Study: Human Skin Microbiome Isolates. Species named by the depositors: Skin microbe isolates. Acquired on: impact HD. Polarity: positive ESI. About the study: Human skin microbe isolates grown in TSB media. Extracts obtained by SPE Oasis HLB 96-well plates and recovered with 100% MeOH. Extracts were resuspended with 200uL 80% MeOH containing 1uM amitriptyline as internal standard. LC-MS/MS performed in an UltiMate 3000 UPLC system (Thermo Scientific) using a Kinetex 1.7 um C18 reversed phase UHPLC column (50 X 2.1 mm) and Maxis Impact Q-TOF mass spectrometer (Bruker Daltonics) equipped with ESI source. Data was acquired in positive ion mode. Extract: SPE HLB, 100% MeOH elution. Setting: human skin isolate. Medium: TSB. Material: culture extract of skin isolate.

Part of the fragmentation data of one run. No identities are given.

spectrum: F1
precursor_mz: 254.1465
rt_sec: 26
mz: [70.0319,98.0307,122.0704,125.0448,167.0962,168.0992,194.1095,195.0936,196.0969,254.1461]
intensity: [3,12,3,23,37,3,6,100,8,6]

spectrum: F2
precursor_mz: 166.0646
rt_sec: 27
mz: [77.0063,79.0223,91.0239,93.0398,103.0257,104.0292,120.0544,121.0577]
intensity: [6,5,12,9,99,7,100,10]

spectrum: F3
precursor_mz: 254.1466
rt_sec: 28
mz: [70.0319,98.0307,122.0703,125.0451,154.0501,167.0964,194.1093,195.0937,196.0967,254.1464]
intensity: [6,14,4,26,3,35,5,100,9,6]

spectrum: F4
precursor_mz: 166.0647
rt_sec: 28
mz: [77.0064,79.0223,91.0239,93.0399,103.0257,104.0290,120.0542,121.0575]
intensity: [5,4,11,8,100,9,97,10]

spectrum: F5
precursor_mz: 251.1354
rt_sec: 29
mz: [70.0322,82.0215,83.0290,93.0145,98.0309,110.0436,122.0701,125.0454,130.9762,136.0485,148.9892,166.0392,167.0963,178.1130,194.1096,195.0936,196.0965,251.1353]
intensity: [4,4,4,5,10,57,4,23,9,3,5,3,35,17,6,100,4,8]

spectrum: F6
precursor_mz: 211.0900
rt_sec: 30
mz: [68.0164,70.0318,71.0356,84.0138,84.0488,86.0289,91.0236,96.0157,98.0306,110.0420,114.0278,114.0643,115.0303,118.0373,127.0615,132.0174,134.0350,136.0526,137.0443,137.0832,138.1028,139.0611,146.0363,147.0680,153.0461,154.0515,155.0592,165.0804,167.0952,168.0317,170.0490,183.1284,193.0794,193.1185,211.0899]
intensity: [12,55,3,5,10,31,4,5,100,6,85,8,7,4,6,4,5,3,4,7,12,4,6,5,5,21,4,13,9,5,4,4,5,4,100]

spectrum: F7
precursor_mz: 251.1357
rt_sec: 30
mz: [70.0315,82.0213,83.0282,84.0497,86.0653,93.0146,95.0313,98.0307,98.9467,110.0435,112.9635,120.0540,122.0695,125.0451,130.9764,136.0521,148.9887,166.0393,167.0961,178.1133,191.0045,194.1104,195.0938,196.0971,223.1404,251.1342]
intensity: [8,4,4,6,3,4,4,11,7,60,4,5,3,27,21,4,10,3,37,13,5,5,100,3,4,7]

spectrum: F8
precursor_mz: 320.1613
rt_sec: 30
mz: [70.0315,84.0493,85.0088,86.0644,98.0310,107.0208,110.0428,112.0588,115.0609,116.0431,120.0536,127.0612,130.9769,134.0357,135.0401,136.0506,139.0625,146.0348,148.9909,155.0584,156.0569,163.0665,169.0751,173.1069,175.0974,188.0863,211.0911,216.0853,233.1131,234.1145,260.1241,261.1091,262.1139,303.1302,305.1494,320.1604]
intensity: [16,5,5,6,19,9,8,10,6,8,17,7,7,5,5,19,4,5,6,18,4,6,7,7,17,8,6,21,54,8,6,100,13,6,4,25]

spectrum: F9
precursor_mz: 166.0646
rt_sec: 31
mz: [77.0063,79.0223,91.0240,93.0399,103.0256,104.0291,105.0170,119.0451,120.0542,121.0574]
intensity: [6,6,13,8,100,10,3,3,92,10]

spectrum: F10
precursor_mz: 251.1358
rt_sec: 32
mz: [70.0315,81.0144,82.0222,82.9499,83.0309,84.0158,84.0497,86.0658,93.0156,95.0305,98.0311,98.9463,100.9625,107.0224,110.0437,112.9639,116.9590,120.0559,122.0700,125.0455,129.0760,130.9763,136.0496,137.0212,148.9891,154.0504,157.0578,166.9994,167.0959,178.1138,191.0037,194.1120,195.0931,196.0978,209.0163,251.1367]
intensity: [9,3,3,4,3,3,14,7,4,6,16,16,4,6,54,10,6,8,6,22,5,54,4,4,31,4,3,12,38,11,9,10,100,4,7,9]

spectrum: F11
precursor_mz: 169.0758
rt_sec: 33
mz: [68.0156,70.0321,71.0340,72.0112,84.0500,92.0263,96.0515,98.0307,103.0251,104.0291,120.0531,121.0578,124.0490,134.0343,141.0786,152.0480,153.0422,154.0491,167.0604,169.0756]
intensity: [4,100,4,19,3,3,26,32,12,23,6,18,7,30,9,11,4,6,3,38]

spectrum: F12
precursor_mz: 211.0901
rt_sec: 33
mz: [68.0162,70.0323,72.0107,84.0123,84.0499,86.0289,96.0140,98.0310,110.0426,114.0279,114.0641,115.0312,125.0429,127.0614,130.9759,136.0539,138.1034,146.0363,151.0611,154.0518,155.0563,156.0546,159.0687,165.0777,166.0998,170.0462,183.1291,211.0893]
intensity: [8,55,5,5,10,40,4,100,8,90,7,5,3,4,5,3,20,4,4,27,3,4,4,6,4,4,14,86]

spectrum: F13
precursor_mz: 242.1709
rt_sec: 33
mz: [70.0324,84.0496,85.0077,86.0663,92.9897,96.0511,98.9462,110.0432,112.0005,112.0487,113.0062,113.0794,114.0153,114.0844,116.0464,116.9592,120.0543,125.0455,129.0765,130.0670,130.9773,134.9709,141.0779,142.0813,152.1207,153.1227,154.0512,169.0757,170.0842,180.1171,181.0766,197.1448,198.1490,225.1427,226.1465,242.1712]
intensity: [5,48,14,18,12,7,43,12,7,29,26,54,9,9,4,16,10,10,15,4,5,8,100,5,56,5,8,11,16,12,34,46,5,58,7,5]

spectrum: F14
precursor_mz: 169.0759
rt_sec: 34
mz: [68.0159,70.0318,71.0355,72.0112,82.0321,84.0498,96.0512,97.0566,98.0311,104.0288,106.0371,121.0539,124.0503,130.0401,134.0354,141.0785,152.0479,154.0512,167.0588,169.0753]
intensity: [6,100,4,25,3,4,22,3,31,4,4,4,5,5,28,9,6,5,3,34]

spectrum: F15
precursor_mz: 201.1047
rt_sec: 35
mz: [71.9194,84.0497,86.0661,98.9459,99.9501,110.0444,116.9589,120.0527,128.0820,130.0409,134.9710,139.9787,152.9838]
intensity: [3,7,12,100,5,6,30,3,3,3,17,3,4]

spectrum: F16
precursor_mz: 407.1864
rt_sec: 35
mz: [70.0318,84.0494,86.0284,86.0658,91.0238,101.0418,110.0462,115.0592,119.0231,127.0604,129.0766,130.0251,130.9768,136.0514,137.0542,141.0781,143.0610,147.0224,147.0529,148.9881,153.0783,154.0754,155.0602,164.9629,169.0748,171.0551,189.0707,197.0821,211.0936,211.1254,227.0850,233.1115,244.1135,245.1163,261.1053,311.1758]
intensity: [18,5,4,5,4,4,3,5,6,10,16,25,4,48,4,4,3,5,60,4,5,4,7,6,6,7,5,7,5,6,16,9,100,9,5,4]

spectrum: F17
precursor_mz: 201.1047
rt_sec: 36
mz: [72.0121,86.0662,93.0136,98.9463,110.0442,114.0638,116.9593,130.0400,134.9718,152.9824]
intensity: [3,11,4,100,6,4,32,4,9,6]

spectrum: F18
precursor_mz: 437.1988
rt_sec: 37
mz: [70.0323,86.0663,110.0428,115.0613,116.0423,127.0600,129.0786,130.0250,136.0508,137.0536,143.0950,147.0529,155.0586,156.0528,169.0775,169.1137,201.1036,203.0845,204.0859,207.0951,208.0960,212.1209,226.1015,235.0985,244.1141,269.1472]
intensity: [23,5,10,6,3,14,7,3,81,8,4,5,11,13,3,4,5,100,6,29,5,13,4,3,3,9]

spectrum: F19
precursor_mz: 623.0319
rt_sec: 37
mz: [125.9655,247.9192,269.9231,274.9195,287.9354,289.9309,290.9158,291.9262,309.9399,311.9364,329.9488,331.9438,333.9393,351.9514,352.9353,353.9476,373.9568,391.9668,393.9634,395.9587,411.9758,413.9707,415.9658,455.9828,457.9804,475.9893,477.9855,478.9847,540.0040,541.0051,558.0148,559.0164,623.0316]
intensity: [4,4,5,4,5,9,5,5,3,4,4,14,5,10,3,5,6,3,25,5,3,15,15,21,7,23,40,4,100,11,33,3,90]

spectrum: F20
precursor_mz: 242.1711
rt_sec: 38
mz: [69.0373,70.0315,83.0292,84.0130,84.0493,85.0089,85.0528,86.0653,95.0198,96.0505,98.0299,98.9454,110.0443,112.0479,113.0061,113.0797,114.0161,116.9592,120.0535,124.0493,125.0461,129.0767,141.0782,152.1206,153.1235,155.0961,169.0764,170.0833,177.0812,180.1185,197.1454,198.1479,205.0795,225.1429,226.1477,242.1704]
intensity: [6,19,4,5,60,19,5,32,5,11,5,34,6,32,21,70,8,14,8,7,4,23,100,61,5,4,8,21,6,12,56,11,6,94,12,11]

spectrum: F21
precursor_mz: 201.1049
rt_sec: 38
mz: [71.9183,84.0494,86.0649,98.9463,110.0433,116.9587,130.0387,134.9730,152.9825,153.0796]
intensity: [4,6,14,100,3,26,5,11,3,5]

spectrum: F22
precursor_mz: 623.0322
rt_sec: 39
mz: [125.9658,245.9220,269.9237,287.9346,289.9309,290.9151,291.9265,309.9399,311.9367,329.9481,331.9440,333.9389,349.9538,351.9503,352.9360,353.9467,373.9558,391.9681,393.9633,395.9601,411.9757,413.9705,415.9663,455.9829,457.9782,475.9895,477.9855,478.9835,540.0038,541.0053,558.0149,623.0312]
intensity: [5,4,6,5,7,5,5,4,4,4,14,4,3,10,4,5,5,4,24,5,4,15,14,20,7,23,37,4,100,9,34,91]

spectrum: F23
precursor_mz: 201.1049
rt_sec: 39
mz: [70.0327,71.9194,84.0485,86.0660,98.9462,99.9505,110.0432,115.0260,116.9587,118.0384,128.0826,130.0410,134.9716,142.0416,143.0486,144.0550,146.0371,152.9838,153.0788]
intensity: [4,4,3,18,100,4,7,4,28,15,3,7,8,6,7,4,8,5,5]

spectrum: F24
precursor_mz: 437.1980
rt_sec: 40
mz: [70.0319,84.0497,110.0437,115.0596,127.0602,129.0768,136.0508,137.0538,141.0780,155.0589,156.0550,169.1124,188.0507,203.0841,204.0872,207.0936,212.1223,226.1015,235.0946,269.1477]
intensity: [22,4,9,6,6,3,87,6,5,8,12,3,5,100,8,22,10,3,4,4]

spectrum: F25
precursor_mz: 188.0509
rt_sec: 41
mz: [89.0080,91.0239,92.0270,98.9470,115.0271,116.0322,117.0311,118.0384,119.0413,141.0328,142.0409,143.0488,144.0557,146.0363,147.0385,155.0374,170.0394]
intensity: [3,31,3,3,57,12,28,100,11,4,32,85,25,24,4,4,9]

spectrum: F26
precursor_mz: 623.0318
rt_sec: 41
mz: [269.9242,287.9341,289.9313,290.9155,291.9274,329.9486,331.9443,333.9397,351.9506,353.9491,373.9557,393.9628,395.9597,413.9695,415.9671,455.9824,457.9795,475.9895,477.9855,478.9842,540.0038,541.0059,558.0146,559.0159,623.0320]
intensity: [5,5,7,4,4,4,12,4,9,4,5,22,4,14,13,17,7,23,37,5,95,10,33,4,100]

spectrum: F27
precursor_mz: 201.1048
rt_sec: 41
mz: [71.9183,86.0647,91.0244,98.9464,103.0253,115.0269,116.9585,117.0307,118.0384,126.0655,130.0390,131.0469,132.0563,134.9723,142.0408,143.0487,144.0570,146.0358,152.9840,153.0794,159.0681,170.0380]
intensity: [6,8,13,100,5,26,30,21,81,4,20,4,25,16,26,53,29,42,4,3,6,13]

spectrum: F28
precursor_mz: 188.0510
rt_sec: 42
mz: [91.0241,115.0273,116.0329,117.0308,118.0383,119.0416,142.0410,143.0491,144.0557,146.0362,147.0399,170.0386]
intensity: [31,54,12,25,100,9,33,87,23,20,3,8]

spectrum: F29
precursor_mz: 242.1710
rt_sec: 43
mz: [69.0374,84.0495,85.0088,86.0651,96.0509,98.0195,98.9457,112.0483,113.0070,113.0517,113.0802,114.0149,114.0826,116.9593,124.0487,129.0762,141.0780,142.0813,152.1202,153.1237,169.0761,170.0835,180.1174,197.1455,198.1495,225.1424,226.1455,242.1715]
intensity: [4,52,23,25,9,4,17,35,22,4,77,13,5,6,3,7,100,6,58,4,10,21,9,56,7,84,10,3]

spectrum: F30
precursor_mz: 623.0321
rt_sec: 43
mz: [125.9658,269.9235,289.9313,290.9144,291.9253,329.9483,331.9435,351.9512,352.9353,353.9474,373.9562,393.9635,395.9592,413.9705,415.9657,455.9823,457.9779,475.9892,477.9854,540.0040,541.0054,558.0146,623.0313]
intensity: [4,4,7,5,4,4,12,7,4,4,4,23,4,13,13,17,6,20,35,95,11,32,100]

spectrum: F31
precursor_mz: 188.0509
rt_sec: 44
mz: [91.0239,115.0271,116.0326,117.0308,118.0383,119.0415,142.0408,143.0490,144.0552,146.0364,147.0406,170.0389]
intensity: [29,53,11,26,100,10,30,79,24,21,3,8]

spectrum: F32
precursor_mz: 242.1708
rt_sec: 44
mz: [70.0315,84.0496,85.0085,86.0658,95.0188,96.0520,98.9458,110.0672,112.0482,113.0076,113.0798,114.0155,129.0769,141.0782,142.0813,152.1206,169.0754,170.0835,180.1179,197.1458,198.1475,225.1427,226.1465,242.1728]
intensity: [4,36,16,24,4,11,13,3,29,21,71,13,8,100,4,49,10,13,8,52,5,64,7,5]

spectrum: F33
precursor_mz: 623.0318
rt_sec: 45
mz: [125.9656,269.9226,287.9342,289.9314,290.9146,291.9253,311.9362,329.9491,331.9433,351.9508,353.9477,373.9561,393.9632,395.9597,413.9697,415.9662,455.9823,457.9792,475.9895,477.9848,540.0035,541.0062,558.0151,623.0314]
intensity: [4,5,4,8,6,5,4,5,12,8,4,4,21,4,14,13,20,6,19,37,97,10,32,100]

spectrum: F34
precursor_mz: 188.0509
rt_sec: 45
mz: [91.0240,115.0271,116.0327,117.0309,118.0383,119.0415,142.0408,143.0488,144.0554,146.0364,155.0367,170.0381]
intensity: [29,52,11,24,100,9,31,75,23,21,3,8]

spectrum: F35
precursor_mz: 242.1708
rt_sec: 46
mz: [70.0318,84.0492,85.0086,86.0655,95.0207,96.0502,98.0179,98.9462,110.0435,112.0479,113.0078,113.0800,114.0152,114.0635,114.0840,116.9597,120.0553,129.0769,141.0780,142.0810,152.1204,169.0750,170.0836,180.1181,197.1458,198.1484,225.1429,226.1464]
intensity: [5,43,18,27,5,9,5,20,4,29,19,67,15,3,5,8,5,7,100,7,49,10,20,8,50,6,78,10]

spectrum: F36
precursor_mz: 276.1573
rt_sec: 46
mz: [84.0494,85.0087,91.0239,92.0275,98.9453,103.0255,105.0416,112.0493,113.0074,117.0419,119.0444,120.0544,121.0579,129.0759,130.0389,136.0502,143.0616,146.0367,147.0676,157.0545,158.0377,168.0674,169.0783,175.0655,176.0692,186.1082,191.0671,203.0636,204.0732,214.1051,218.0894,231.1327,232.1355,259.1295,260.1331,276.1600]
intensity: [26,4,72,5,10,6,4,11,18,4,5,100,5,8,20,6,4,7,13,5,8,7,4,68,4,38,5,12,3,10,3,36,7,67,9,4]

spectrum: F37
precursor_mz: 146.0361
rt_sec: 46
mz: [65.0044,89.0093,90.0154,91.0241,92.0279,113.0011,115.0268,116.0312,117.0306,118.0387,127.0268,131.0329,142.0417,143.0479,144.0561]
intensity: [9,7,4,100,15,6,38,14,75,46,13,4,6,37,42]

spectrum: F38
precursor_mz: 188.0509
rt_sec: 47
mz: [91.0241,115.0273,116.0328,117.0313,118.0384,119.0422,142.0411,143.0491,144.0557,146.0364,155.0378,170.0385]
intensity: [32,52,11,26,100,9,28,77,23,22,3,8]

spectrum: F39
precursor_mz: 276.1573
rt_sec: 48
mz: [70.0309,84.0498,86.0287,91.0238,92.0270,98.9461,103.0258,105.0414,112.0489,113.0072,116.9596,119.0471,120.0545,121.0582,128.0231,129.0777,130.0403,131.0238,132.9319,143.0593,146.0360,147.0677,148.0697,168.0686,169.0793,175.0658,176.0667,186.1076,203.0630,204.0702,214.1035,231.1326,232.1342,259.1290,260.1334,276.1565]
intensity: [7,26,7,91,5,14,10,5,15,17,10,5,100,8,4,8,17,4,5,4,5,15,4,9,6,79,4,46,14,8,10,36,4,65,6,7]

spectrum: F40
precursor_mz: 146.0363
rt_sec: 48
mz: [65.0057,77.0065,89.0080,90.0154,91.0238,92.0260,103.0270,115.0271,116.0314,117.0304,118.0378,119.0414,128.0263,142.0405,143.0476,144.0563]
intensity: [5,4,8,12,100,11,3,24,12,71,58,8,3,5,35,43]
